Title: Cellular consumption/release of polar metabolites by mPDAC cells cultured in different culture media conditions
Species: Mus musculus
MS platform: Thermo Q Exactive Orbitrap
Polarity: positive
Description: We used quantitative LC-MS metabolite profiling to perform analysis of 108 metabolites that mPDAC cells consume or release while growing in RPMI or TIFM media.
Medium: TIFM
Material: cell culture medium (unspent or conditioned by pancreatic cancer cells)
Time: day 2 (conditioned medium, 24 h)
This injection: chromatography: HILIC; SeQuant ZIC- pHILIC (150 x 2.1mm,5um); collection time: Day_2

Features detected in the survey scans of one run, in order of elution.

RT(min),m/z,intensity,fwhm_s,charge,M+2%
7.64,212.085,1.8e5,8,-,-
7.64,118.052,1.3e5,11,-,-
7.64,112.087,1.1e5,62,-,-
7.64,226.108,1.0e5,29,-,-
7.64,753.791,8.0e4,5,-,-
7.64,188.440,6.8e4,5,-,-
7.64,250.890,6.5e4,12,-,-
7.64,268.105,5.5e4,18,-,-
7.64,201.113,5.4e4,20,-,-
7.64,469.815,5.4e4,12,-,-
7.64,188.444,5.4e4,18,-,-
7.64,318.301,4.5e4,10,-,-
7.64,184.145,4.1e4,13,-,-
7.66,170.093,7.5e5,12,-,-
7.66,119.084,4.7e5,7,-,-
7.66,118.099,4.6e5,7,-,-
7.66,158.154,4.4e5,41,1,-
7.66,294.600,3.5e5,13,2,-
7.66,588.192,3.0e5,14,1,-
7.66,118.073,3.0e5,6,-,-
7.66,212.105,2.2e5,10,-,-
7.66,295.130,1.5e5,12,-,-
7.66,424.005,1.4e5,16,-,-
7.66,411.286,1.3e5,12,-,-
7.66,131.084,1.2e5,10,-,-
7.66,360.199,1.2e5,10,-,-
7.66,243.120,1.0e5,13,-,-
7.66,865.324,1.0e5,11,-,-
7.66,242.159,9.3e4,35,-,-
7.66,368.219,9.3e4,13,-,-
7.66,246.134,8.9e4,31,-,-
7.66,227.115,8.8e4,17,-,-
7.66,271.362,8.2e4,7,-,-
7.66,159.445,7.9e4,14,-,-
7.66,208.128,7.7e4,26,-,-
7.66,523.455,7.5e4,8,-,-
7.66,198.124,7.1e4,32,-,-
7.66,182.118,7.0e4,16,-,-
7.66,301.948,6.5e4,14,-,-
7.66,210.113,6.0e4,48,-,-
7.66,439.990,5.8e4,8,-,-
7.66,174.088,5.5e4,36,-,-
7.66,216.124,5.2e4,46,-,-
7.66,115.985,4.5e4,12,-,-
7.66,130.864,4.2e4,12,-,-
7.68,144.102,5.0e5,17,-,-
7.68,329.175,4.9e5,10,-,-
7.68,261.145,4.0e5,14,-,-
7.68,76.094,2.6e5,11,-,-
7.68,196.064,2.6e5,16,-,-
7.68,212.106,2.4e5,10,-,-
7.68,455.422,2.1e5,12,1,-
7.68,204.107,1.7e5,13,-,-
7.68,122.100,1.6e5,12,-,-
7.68,265.102,1.5e5,16,-,-
7.68,341.175,1.4e5,8,-,-
7.68,195.089,1.4e5,16,-,-
7.68,159.501,1.3e5,10,-,-
7.68,103.087,1.2e5,31,-,-
7.68,168.069,1.2e5,16,-,-
7.68,254.126,1.1e5,13,-,-
7.68,187.108,1.1e5,31,-,-
7.68,339.177,9.9e4,11,-,-
7.68,159.561,8.6e4,10,-,-
7.68,117.066,8.3e4,25,-,-
7.68,193.095,8.2e4,19,-,-
7.68,176.129,6.8e4,19,-,-
7.68,301.112,6.7e4,7,-,-
7.68,256.176,6.5e4,12,-,-
7.68,287.082,6.4e4,11,-,-
7.68,388.343,6.3e4,18,-,-
7.68,128.709,6.0e4,13,-,-
7.68,152.945,4.7e4,14,-,-
7.68,238.156,4.4e4,20,-,-
7.70,356.219,5.6e5,16,1,-
7.70,105.074,4.8e5,108,-,-
7.70,195.135,2.4e5,17,-,-
7.70,202.043,1.3e5,16,-,-
7.70,104.107,1.1e5,14,-,-
7.70,224.129,1.1e5,14,-,-
7.70,104.067,9.1e4,14,-,-
7.70,419.317,8.7e4,12,-,-
7.70,616.177,8.6e4,13,-,-
7.70,350.414,7.5e4,19,-,-
7.70,500.298,7.2e4,13,-,-
7.70,206.129,7.0e4,14,-,-
7.70,268.015,6.3e4,20,-,-
7.70,159.563,6.3e4,13,-,-
7.70,277.115,4.9e4,10,-,-
7.70,102.889,4.7e4,11,-,-
7.70,468.391,4.3e4,11,-,-
7.70,86.420,4.0e4,10,-,-
7.70,245.198,3.8e4,8,-,-
7.72,244.119,1.7e5,17,-,-
7.72,166.073,1.7e5,13,-,-
7.72,212.128,9.0e4,23,-,-
7.72,253.123,5.8e4,10,-,-
7.72,172.153,5.4e4,13,-,-
7.72,189.149,4.9e4,11,-,-
7.72,162.562,4.5e4,7,-,-
7.74,212.085,2.2e5,17,-,-
7.74,162.051,2.1e5,13,-,-
7.74,250.115,2.0e5,12,-,-
7.74,118.096,1.9e5,13,-,-
7.74,118.095,1.5e5,13,-,-
7.74,164.130,1.3e5,11,-,-
7.74,217.119,1.1e5,20,-,-
7.74,118.114,9.1e4,8,-,-
7.74,355.093,8.9e4,7,-,-
7.74,273.101,8.5e4,11,-,-
7.74,125.108,7.3e4,29,-,-
7.74,118.059,7.3e4,10,-,-
7.74,330.178,7.2e4,10,-,-
7.74,192.160,7.0e4,13,-,-
7.74,181.134,4.4e4,10,-,-
7.76,300.244,1.8e5,12,-,-
7.76,315.159,1.4e5,17,-,-
7.76,216.050,1.2e5,10,-,-
7.76,104.067,9.2e4,10,-,-
7.76,292.118,8.6e4,8,-,-
7.76,142.087,6.7e4,49,-,-
7.76,168.066,5.0e4,10,-,-
7.76,283.166,4.3e4,8,-,-
7.78,175.023,2.9e5,12,-,-
7.78,197.005,1.7e5,13,-,-
7.78,424.042,9.0e4,6,-,-
7.78,300.203,6.6e4,42,-,-
7.78,208.134,5.9e4,11,-,-
7.78,235.081,5.6e4,13,-,-
7.78,631.123,5.0e4,6,-,-
7.80,152.102,3.4e5,12,-,-
7.80,153.041,2.0e5,12,-,-
7.80,226.181,1.3e5,60,-,-
7.80,104.075,9.8e4,10,-,-
7.80,399.892,6.9e4,24,-,-
7.80,125.091,5.2e4,42,-,-
7.80,171.121,4.7e4,7,-,-
7.80,203.103,4.7e4,7,-,-
7.80,275.104,4.4e4,5,-,-
7.84,218.987,6.2e4,11,-,-
7.84,144.928,6.1e4,5,-,-
7.86,172.117,6.0e5,157,-,-
7.86,132.068,2.6e5,10,-,-
7.86,216.099,2.3e5,12,-,-
7.86,145.098,1.7e5,54,-,-
7.86,127.051,9.7e4,8,-,-
7.86,383.219,8.5e4,28,-,-
7.86,147.081,5.7e4,6,-,-
7.88,226.149,2.7e5,20,-,-
7.88,257.125,2.5e5,20,-,-
7.88,164.067,1.7e5,34,-,-
7.88,638.038,1.3e5,4,-,-
7.88,132.077,1.3e5,31,-,-
7.88,199.145,8.4e4,55,-,-
7.88,174.113,8.3e4,7,-,-
7.90,142.134,2.9e5,42,-,-
7.90,267.159,1.8e5,20,-,-
7.90,168.947,5.9e4,36,-,-
7.92,284.100,8.1e5,17,1,-
7.94,423.998,3.6e5,10,-,-
7.94,201.088,1.8e5,46,-,-
7.94,290.270,1.3e5,25,-,-
7.94,89.079,1.2e5,18,-,-
7.94,252.145,1.0e5,8,-,-
7.96,152.048,5.1e5,156,-,-
7.96,320.608,1.7e5,4,-,-
7.96,173.116,1.3e5,25,-,-
7.96,93.019,1.2e5,12,-,-
7.96,165.625,1.0e5,7,-,-
7.96,71.804,8.8e4,10,-,-
7.98,165.105,2.4e5,15,-,-
7.98,185.129,2.2e5,28,-,-
7.98,131.163,1.7e5,14,-,-
7.98,188.445,1.7e5,15,-,-
7.98,149.337,1.5e5,19,-,-
7.98,221.039,1.4e5,10,-,-
7.98,211.764,1.4e5,17,-,-
7.98,75.486,1.3e5,8,-,-
7.98,158.097,1.1e5,15,-,-
8.00,122.085,7.9e5,13,-,-
8.00,182.112,5.2e5,13,-,-
8.00,166.098,5.1e5,76,-,-
8.00,159.503,4.3e5,17,-,-
8.00,354.203,4.0e5,17,-,-
8.00,194.049,3.3e5,27,-,-
8.00,160.035,3.1e5,6,-,-
8.00,865.313,2.7e5,8,-,-
8.00,250.889,2.3e5,15,-,-
8.00,274.275,2.3e5,76,-,-
8.00,523.454,2.0e5,8,-,-
8.00,192.272,2.0e5,15,-,-
8.00,133.073,1.9e5,15,-,-
8.00,128.709,1.7e5,15,-,-
8.00,384.583,1.6e5,15,-,-
8.00,271.362,1.6e5,24,-,-
8.00,197.556,1.6e5,18,-,-
8.00,312.402,1.6e5,8,-,-
8.00,341.049,1.4e5,21,-,-
8.00,85.193,1.4e5,14,-,-
8.00,360.179,1.4e5,21,-,-
8.00,79.115,1.4e5,11,-,-
8.00,99.431,1.3e5,18,-,-
8.00,97.534,1.2e5,13,-,-
8.00,81.562,1.1e5,18,-,-
8.00,90.458,9.9e4,15,-,-
8.02,306.082,4.5e5,14,-,-
8.02,159.446,2.4e5,17,-,-
8.02,159.562,2.1e5,17,-,-
8.02,294.446,2.1e5,18,-,-
8.02,350.418,2.1e5,11,-,-
8.02,301.952,2.0e5,11,-,-
8.02,111.360,2.0e5,14,-,-
8.02,335.041,1.9e5,8,-,-
8.02,586.856,1.8e5,11,-,-
8.02,150.113,1.8e5,25,-,-
8.02,662.517,1.8e5,18,-,-
8.02,184.731,1.8e5,19,-,-
8.02,158.611,1.7e5,12,-,-
8.02,260.910,1.7e5,9,-,-
8.02,216.327,1.7e5,14,-,-
8.02,107.608,1.7e5,14,-,-
8.02,359.220,1.6e5,14,-,-
8.02,224.280,1.5e5,8,-,-
8.02,485.010,1.5e5,9,-,-
8.02,90.042,1.5e5,17,-,-
8.02,109.253,1.5e5,13,-,-
8.02,144.157,1.4e5,18,-,-
8.02,115.618,1.4e5,15,-,-
8.02,74.852,1.4e5,21,-,-
8.02,162.562,1.3e5,14,-,-
8.02,85.261,1.3e5,11,-,-
8.02,688.067,1.3e5,11,-,-
8.02,103.912,1.3e5,15,-,-
8.02,98.002,1.3e5,20,-,-
8.02,73.075,1.2e5,13,-,-
8.02,261.037,1.2e5,11,-,-
8.02,150.225,1.2e5,15,-,-
8.02,72.699,1.1e5,8,-,-
8.02,227.562,9.6e4,18,-,-
8.04,241.168,7.7e5,11,-,-
8.04,332.176,5.2e5,15,-,-
8.04,237.197,3.8e5,156,-,-
8.04,335.034,2.5e5,9,-,-
8.04,235.148,2.4e5,6,-,-
8.04,523.467,2.3e5,16,-,-
8.04,165.626,1.9e5,12,-,-
8.04,453.406,1.8e5,14,-,-
8.04,256.783,1.8e5,15,-,-
8.04,261.025,1.6e5,8,-,-
8.04,332.186,1.5e5,25,-,-
8.04,411.559,1.4e5,12,-,-
8.04,205.904,1.2e5,19,-,-
8.04,141.667,1.1e5,17,-,-
8.04,82.647,1.0e5,15,-,-
8.04,82.284,9.8e4,15,-,-
8.04,104.107,9.6e4,20,-,-
8.06,198.090,9.6e5,14,-,-
8.06,306.031,4.2e5,8,-,-
8.06,121.078,3.6e5,9,-,-
8.06,424.034,3.4e5,9,-,-
8.06,121.104,2.7e5,11,-,-
8.06,424.006,2.7e5,19,-,-
8.06,553.840,2.5e5,9,-,-
8.06,309.148,2.2e5,5,-,-
8.06,168.776,1.9e5,14,-,-
8.06,232.649,1.7e5,14,-,-
8.06,188.457,1.6e5,9,-,-
8.06,87.603,1.2e5,11,-,-
8.06,85.198,1.1e5,12,-,-
8.08,212.140,4.6e5,130,-,-
8.08,121.095,4.4e5,11,-,-
8.08,116.090,4.1e5,8,-,-
8.08,166.108,3.4e5,53,-,-
8.08,357.071,2.0e5,20,-,-
8.08,115.123,1.6e5,20,-,-
8.08,167.023,1.6e5,7,-,-
8.08,98.813,1.5e5,5,-,-
8.08,119.078,1.3e5,12,-,-
8.10,443.245,7.4e5,9,-,-
8.10,437.231,5.3e5,7,-,-
8.10,366.187,2.0e5,14,-,-
8.10,287.218,1.5e5,6,-,-
8.12,287.153,2.0e5,9,-,-
8.12,361.030,1.8e5,16,-,-
8.12,495.137,1.3e5,15,-,-
8.12,188.071,1.2e5,14,-,-
8.14,444.165,6.9e5,15,-,-
8.14,211.106,4.8e5,9,-,-
8.14,140.082,4.4e5,14,-,-
8.14,123.044,4.2e5,6,-,-
8.14,423.124,3.1e5,13,-,-
8.14,121.105,2.0e5,18,-,-
8.14,216.067,1.8e5,18,-,-
8.14,181.109,1.6e5,11,-,-
8.14,504.266,1.5e5,7,-,-
8.14,129.102,1.5e5,7,-,-
8.14,322.160,1.2e5,11,-,-
8.16,449.120,8.8e5,13,-,-
8.16,367.128,4.8e5,13,-,-
8.16,214.100,2.8e5,26,-,-
8.16,666.306,2.7e5,6,-,-
8.16,360.124,2.7e5,9,-,-
8.16,163.098,2.6e5,9,-,-
8.16,675.288,2.5e5,8,-,-
8.16,150.059,1.8e5,18,-,-
8.16,603.162,1.7e5,8,-,-
8.16,167.121,1.6e5,9,-,-
8.16,219.133,1.5e5,13,-,-
8.16,366.132,1.5e5,13,-,-
8.16,532.199,1.4e5,9,-,-
8.16,588.194,1.2e5,9,-,-
8.16,205.098,1.1e5,11,-,-
8.16,609.236,7.5e4,7,-,-
8.18,322.168,6.3e5,12,-,-
8.18,122.072,6.3e5,13,-,-
8.18,556.235,4.9e5,12,-,-
8.18,667.303,4.2e5,7,-,-
8.18,343.147,3.7e5,9,-,-
8.18,443.169,3.6e5,14,-,-
8.18,505.263,3.3e5,11,-,-
8.18,305.154,3.3e5,9,-,-
8.18,180.067,2.9e5,6,-,-
8.18,674.291,2.6e5,7,-,-
8.18,423.997,2.4e5,6,-,-
8.18,180.082,2.3e5,11,-,-
8.18,143.082,1.9e5,32,-,-
8.18,613.194,1.6e5,7,-,-
8.18,508.223,1.6e5,8,-,-
8.18,287.143,1.5e5,8,-,-
8.18,196.049,1.3e5,9,-,-
8.18,182.104,1.2e5,9,-,-
8.18,586.854,1.0e5,7,-,-
8.18,283.045,9.5e4,8,-,-
8.18,206.190,8.8e4,11,-,-
8.18,260.985,8.8e4,11,-,-
8.18,113.241,7.8e4,11,-,-
8.18,168.069,7.7e4,12,-,-
8.18,85.184,6.7e4,11,-,-
8.18,74.220,5.5e4,13,-,-
8.20,139.098,9.2e5,12,-,-
8.20,448.124,4.1e5,15,-,-
8.20,170.093,3.8e5,12,-,-
8.20,250.052,3.0e5,14,-,-
8.20,503.243,2.5e5,8,-,-
8.20,212.085,2.4e5,13,-,-
8.20,391.163,2.0e5,15,-,-
8.20,177.116,1.7e5,7,-,-
8.20,526.192,1.3e5,6,-,-
8.20,188.129,9.3e4,12,-,-
8.20,116.081,8.8e4,8,-,-
8.20,405.113,8.6e4,7,-,-
8.20,461.303,7.5e4,8,-,-
8.20,115.962,6.5e4,11,-,-
8.20,85.188,6.4e4,8,-,-
8.22,223.108,6.3e5,13,-,-
8.22,123.044,5.4e5,11,-,-
8.22,337.160,3.6e5,14,-,-
8.22,426.228,2.9e5,14,-,-
8.22,193.095,2.7e5,13,-,-
8.22,527.098,2.6e5,20,-,-
8.22,119.050,2.4e5,12,-,-
8.22,393.170,2.0e5,13,-,-
8.22,285.049,1.5e5,16,-,-
8.22,338.191,1.4e5,9,-,-
8.22,257.170,1.3e5,11,-,-
8.22,102.128,1.0e5,11,-,-
8.22,667.504,8.6e4,11,-,-
8.24,147.045,7.0e5,13,-,-
8.24,278.097,5.2e5,16,-,-
8.24,258.053,4.4e5,20,-,-
8.24,275.105,2.0e5,16,-,-
8.24,213.094,1.7e5,28,-,-
8.24,302.148,1.3e5,12,-,-
8.24,335.012,1.3e5,6,-,-
8.24,330.179,1.3e5,7,-,-
8.24,196.081,8.6e4,9,-,-
8.24,363.026,8.2e4,9,-,-
8.26,180.067,2.5e5,9,-,-
8.26,164.071,1.2e5,8,-,-
8.26,286.046,7.4e4,8,-,-
8.28,283.053,6.7e5,16,-,-
8.28,226.046,2.6e5,19,-,-
8.28,182.074,2.2e5,7,-,-
8.28,262.067,1.8e5,18,-,-
8.28,280.093,1.4e5,19,-,-
8.28,103.087,1.1e5,11,-,-
8.28,146.082,8.7e4,7,-,-
8.28,172.153,7.4e4,6,-,-
8.30,261.122,6.5e5,30,1,-
8.30,291.169,5.7e5,20,-,-
8.30,362.026,5.2e5,24,-,-
8.30,137.080,3.3e5,18,-,-
8.30,236.073,1.8e5,15,-,-
8.30,215.095,1.3e5,15,-,-
8.32,305.177,4.4e5,17,-,-
8.32,163.110,3.9e5,4,-,-
8.32,244.080,3.1e5,11,-,-
8.32,134.082,2.4e5,24,-,-
8.32,271.142,2.0e5,16,-,-
8.32,178.123,1.8e5,15,-,-
